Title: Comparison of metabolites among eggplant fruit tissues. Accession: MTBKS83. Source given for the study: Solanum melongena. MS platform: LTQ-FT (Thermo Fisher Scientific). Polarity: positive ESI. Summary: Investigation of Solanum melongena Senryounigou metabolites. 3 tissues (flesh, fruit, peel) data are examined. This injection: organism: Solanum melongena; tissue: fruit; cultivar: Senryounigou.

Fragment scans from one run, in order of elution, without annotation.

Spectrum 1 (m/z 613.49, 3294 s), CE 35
333.32 (14), 335.44 (17), 337.50 (14), 489.57 (9), 503.45 (19), 521.53 (42), 522.65 (15), 539.48 (29), 595.47 (100), 596.43 (30)

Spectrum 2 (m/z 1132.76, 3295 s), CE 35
1043.39 (5), 1101.48 (100)

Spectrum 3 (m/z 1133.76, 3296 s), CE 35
665.24 (2), 1043.54 (3), 1101.49 (100), 1102.50 (51)

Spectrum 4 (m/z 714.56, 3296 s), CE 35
516.52 (4), 534.39 (19), 551.70 (2), 552.39 (3), 696.40 (100), 697.52 (6)

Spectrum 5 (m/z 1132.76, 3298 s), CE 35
665.39 (3), 1043.59 (3), 1083.80 (2), 1101.46 (100)

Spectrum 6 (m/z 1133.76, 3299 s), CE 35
1043.47 (3), 1044.50 (2), 1101.44 (100), 1102.59 (52)

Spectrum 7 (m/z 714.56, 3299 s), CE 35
516.52 (3), 534.40 (21), 552.38 (2), 696.41 (100), 697.57 (4)

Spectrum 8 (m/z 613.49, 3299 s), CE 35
333.35 (9), 335.55 (11), 337.32 (15), 489.48 (10), 503.40 (22), 521.49 (41), 522.57 (11), 539.50 (24), 595.54 (100), 596.60 (29)

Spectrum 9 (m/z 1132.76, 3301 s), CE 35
665.41 (4), 1043.46 (5), 1083.63 (2), 1101.46 (100), 1102.58 (2)

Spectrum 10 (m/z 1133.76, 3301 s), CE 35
1043.46 (3), 1101.46 (100), 1102.50 (52)

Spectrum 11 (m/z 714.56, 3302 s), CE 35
516.51 (3), 534.41 (20), 551.99 (3), 696.33 (100), 697.49 (4)

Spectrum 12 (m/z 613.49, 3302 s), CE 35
335.40 (16), 337.42 (12), 489.23 (17), 503.43 (33), 521.50 (38), 522.52 (11), 531.54 (12), 539.54 (29), 595.52 (100), 596.67 (29)

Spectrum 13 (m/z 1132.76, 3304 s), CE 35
665.47 (3), 1043.43 (3), 1101.51 (100)

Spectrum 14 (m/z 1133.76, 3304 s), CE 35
1043.45 (3), 1044.58 (3), 1101.45 (100), 1102.49 (45)

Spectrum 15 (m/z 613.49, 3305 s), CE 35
335.44 (10), 337.34 (18), 489.54 (11), 503.48 (20), 521.45 (51), 531.38 (9), 539.47 (30), 577.57 (11), 595.55 (100), 596.57 (25)

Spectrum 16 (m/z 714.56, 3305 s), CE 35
516.67 (3), 534.40 (17), 552.02 (3), 696.39 (100), 697.40 (4)

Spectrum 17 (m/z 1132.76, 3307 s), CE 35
665.33 (3), 1043.44 (4), 1101.46 (100)

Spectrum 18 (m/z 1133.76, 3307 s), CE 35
1043.46 (3), 1101.52 (100), 1102.56 (45)

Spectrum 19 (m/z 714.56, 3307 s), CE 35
516.39 (2), 534.49 (17), 552.22 (3), 696.41 (100), 697.43 (3)

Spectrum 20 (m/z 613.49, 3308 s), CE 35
187.32 (9), 335.30 (10), 503.43 (21), 521.56 (54), 522.61 (17), 539.46 (23), 540.64 (12), 543.61 (14), 595.54 (100), 596.62 (36)

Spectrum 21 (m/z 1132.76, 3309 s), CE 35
665.27 (3), 892.53 (2), 1043.42 (4), 1101.42 (100), 1102.54 (2)

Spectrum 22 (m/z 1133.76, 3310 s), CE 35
1043.27 (2), 1044.39 (2), 1101.51 (100), 1102.51 (48)

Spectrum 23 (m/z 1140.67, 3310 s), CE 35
1010.81 (6), 1053.51 (4), 1081.10 (14), 1081.71 (100), 1082.67 (72), 1083.65 (25), 1084.72 (7), 1121.63 (48), 1122.66 (26), 1123.73 (10)

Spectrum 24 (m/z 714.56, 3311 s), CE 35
516.63 (4), 534.37 (16), 573.63 (4), 696.42 (100), 697.45 (6)

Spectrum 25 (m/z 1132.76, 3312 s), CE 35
665.43 (3), 1043.54 (2), 1101.46 (100), 1102.34 (3)

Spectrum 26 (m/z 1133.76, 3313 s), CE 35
1043.47 (3), 1101.51 (100), 1102.50 (41)

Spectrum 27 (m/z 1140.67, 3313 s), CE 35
1010.62 (5), 1011.71 (3), 1081.59 (100), 1082.63 (47), 1083.63 (21), 1084.61 (5), 1121.61 (38), 1122.69 (19), 1123.73 (8), 1124.75 (3)

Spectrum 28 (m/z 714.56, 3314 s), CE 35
516.53 (4), 534.42 (22), 573.55 (3), 696.37 (100), 697.43 (4)

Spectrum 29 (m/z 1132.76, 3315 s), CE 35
665.38 (3), 1043.56 (6), 1101.47 (100), 1102.46 (2)

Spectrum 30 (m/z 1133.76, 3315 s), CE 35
1101.52 (100), 1102.53 (45)

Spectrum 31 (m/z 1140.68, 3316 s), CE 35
1010.68 (4), 1053.63 (4), 1081.63 (100), 1082.65 (55), 1083.65 (20), 1084.73 (8), 1121.64 (34), 1122.65 (26), 1123.68 (9), 1124.83 (2)

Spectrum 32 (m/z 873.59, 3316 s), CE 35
533.37 (58), 534.37 (22), 535.37 (3), 561.39 (2), 592.33 (17), 593.38 (100), 594.37 (39), 595.39 (8)

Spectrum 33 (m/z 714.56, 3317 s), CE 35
516.64 (3), 534.46 (18), 573.46 (10), 574.49 (3), 648.51 (2), 696.37 (100), 697.40 (6)

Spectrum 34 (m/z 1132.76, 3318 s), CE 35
665.46 (4), 1043.49 (6), 1083.67 (3), 1101.45 (100), 1102.55 (3)

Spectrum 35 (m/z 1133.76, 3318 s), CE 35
1043.46 (3), 1101.51 (100), 1102.49 (43)

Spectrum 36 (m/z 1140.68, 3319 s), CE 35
1010.67 (3), 1053.62 (6), 1081.63 (100), 1082.66 (53), 1083.60 (22), 1084.75 (5), 1111.56 (3), 1121.65 (35), 1122.71 (20), 1123.72 (8)

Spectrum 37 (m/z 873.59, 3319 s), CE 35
533.40 (56), 534.37 (22), 535.44 (4), 592.41 (24), 593.39 (100), 594.37 (43), 595.35 (8)

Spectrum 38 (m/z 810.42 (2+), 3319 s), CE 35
666.14 (26), 680.09 (68), 681.03 (9), 722.71 (22), 736.66 (100), 737.53 (17), 788.11 (19), 1164.66 (23), 1165.72 (10), 1222.61 (9)

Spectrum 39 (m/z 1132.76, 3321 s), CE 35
665.37 (4), 1043.48 (5), 1101.45 (100), 1102.53 (4)

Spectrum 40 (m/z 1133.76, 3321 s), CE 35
1043.63 (2), 1044.64 (2), 1101.53 (100), 1102.53 (48)

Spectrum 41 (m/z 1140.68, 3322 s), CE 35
1010.52 (6), 1053.66 (4), 1081.62 (100), 1082.66 (69), 1083.67 (24), 1084.78 (8), 1121.65 (44), 1122.65 (20), 1123.71 (9), 1124.80 (3)

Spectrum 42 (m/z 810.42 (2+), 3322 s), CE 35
666.11 (16), 680.07 (50), 681.10 (10), 722.73 (18), 736.67 (100), 737.63 (16), 788.21 (23), 1164.66 (18), 1165.60 (12), 1221.59 (10)

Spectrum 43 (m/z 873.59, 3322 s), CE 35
533.35 (53), 534.35 (23), 535.35 (5), 561.41 (3), 592.40 (21), 593.36 (100), 594.37 (39), 595.35 (7)

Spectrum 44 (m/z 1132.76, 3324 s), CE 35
665.36 (3), 1043.55 (3), 1083.64 (3), 1101.45 (100), 1102.69 (2)

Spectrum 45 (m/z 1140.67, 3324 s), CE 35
1010.61 (5), 1053.54 (4), 1081.63 (100), 1082.67 (50), 1083.62 (23), 1084.65 (6), 1111.84 (3), 1121.67 (40), 1122.74 (21), 1123.75 (7)

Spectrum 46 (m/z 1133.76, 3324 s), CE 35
1043.43 (4), 1101.51 (100), 1102.50 (44)

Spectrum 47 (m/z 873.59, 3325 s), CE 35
533.38 (50), 534.36 (19), 535.40 (3), 561.32 (2), 592.52 (22), 593.41 (100), 594.37 (36), 595.35 (7)

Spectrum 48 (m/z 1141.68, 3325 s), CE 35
1010.73 (4), 1054.71 (4), 1081.64 (100), 1082.69 (63), 1083.76 (29), 1084.88 (5), 1111.70 (5), 1121.74 (41), 1122.72 (22), 1123.73 (14)

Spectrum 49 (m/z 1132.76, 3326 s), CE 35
665.29 (3), 1043.49 (4), 1101.46 (100), 1102.53 (4)

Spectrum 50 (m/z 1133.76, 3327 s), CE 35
1043.49 (2), 1044.67 (2), 1101.48 (100), 1102.53 (48)

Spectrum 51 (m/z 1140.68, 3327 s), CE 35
1010.79 (6), 1053.60 (3), 1081.01 (5), 1081.64 (100), 1082.65 (54), 1083.64 (21), 1084.72 (6), 1121.66 (35), 1122.71 (22), 1123.72 (8)

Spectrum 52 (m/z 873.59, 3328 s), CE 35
533.36 (57), 534.33 (21), 535.40 (4), 561.45 (2), 592.52 (19), 593.42 (100), 594.37 (37), 595.34 (8)

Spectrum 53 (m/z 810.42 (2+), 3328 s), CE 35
666.12 (13), 680.12 (63), 680.99 (14), 722.44 (12), 736.64 (100), 737.59 (17), 788.14 (19), 1164.60 (20), 1165.63 (9), 1222.75 (11)

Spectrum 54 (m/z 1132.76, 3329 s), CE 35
1043.32 (5), 1101.41 (100)

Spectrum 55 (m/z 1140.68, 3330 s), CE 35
1010.61 (5), 1053.82 (4), 1081.71 (100), 1082.70 (58), 1083.66 (21), 1084.68 (5), 1121.68 (37), 1122.68 (24), 1123.62 (9), 1124.87 (3)

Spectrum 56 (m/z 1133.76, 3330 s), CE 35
1043.40 (3), 1101.52 (100), 1102.47 (47)

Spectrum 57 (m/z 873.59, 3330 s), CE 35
533.40 (49), 534.39 (20), 535.42 (5), 592.34 (14), 593.38 (100), 594.38 (39), 595.38 (9)

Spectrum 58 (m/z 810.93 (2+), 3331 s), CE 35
666.01 (12), 680.04 (45), 681.00 (17), 722.74 (17), 736.63 (100), 737.64 (15), 788.07 (11), 1065.53 (7), 1164.63 (27), 1165.74 (9)

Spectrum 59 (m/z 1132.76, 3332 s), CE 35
665.38 (4), 1043.45 (7), 1101.45 (100), 1102.41 (3)

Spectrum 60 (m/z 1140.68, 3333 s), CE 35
1010.56 (4), 1053.50 (4), 1081.61 (100), 1082.65 (61), 1083.69 (20), 1084.74 (6), 1121.64 (40), 1122.66 (23), 1123.65 (10), 1124.76 (3)
